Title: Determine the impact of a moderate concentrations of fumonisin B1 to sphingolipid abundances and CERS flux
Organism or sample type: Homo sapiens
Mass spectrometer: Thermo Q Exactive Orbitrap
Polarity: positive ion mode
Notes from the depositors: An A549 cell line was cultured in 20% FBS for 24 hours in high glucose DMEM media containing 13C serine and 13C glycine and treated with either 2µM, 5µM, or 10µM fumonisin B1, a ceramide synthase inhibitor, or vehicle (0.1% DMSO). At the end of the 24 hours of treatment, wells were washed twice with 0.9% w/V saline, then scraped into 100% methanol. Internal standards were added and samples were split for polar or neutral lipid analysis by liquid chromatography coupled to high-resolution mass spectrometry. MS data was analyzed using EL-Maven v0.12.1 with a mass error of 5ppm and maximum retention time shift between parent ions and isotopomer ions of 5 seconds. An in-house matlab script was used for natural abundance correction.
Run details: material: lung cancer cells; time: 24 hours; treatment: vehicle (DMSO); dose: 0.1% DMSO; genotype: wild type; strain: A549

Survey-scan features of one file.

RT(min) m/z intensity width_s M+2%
17.52 915.821 3.1e5 36 -
17.52 755.653 2.5e5 10 -
17.52 935.788 1.9e5 16 -
17.52 884.771 1.8e5 24 -
17.54 734.702 2.6e5 9 -
17.56 822.755 2.8e5 17 -
17.57 486.457 1.7e6 9 -
17.57 500.472 6.5e5 9 8
17.57 752.622 4.8e5 10 -
17.57 997.806 4.3e5 15 -
17.57 972.803 3.3e5 17 38
17.58 671.574 6.9e5 14 14
17.59 666.619 9.2e5 14 12
17.59 730.686 4.2e5 9 -
17.82 325.126 3.0e5 57 -
17.86 627.536 2.0e5 13 -
17.89 984.561 2.8e5 13 -
18.03 439.886 2.1e5 38 -
18.41 572.863 1.8e5 131 -
18.45 594.845 1.8e5 140 -
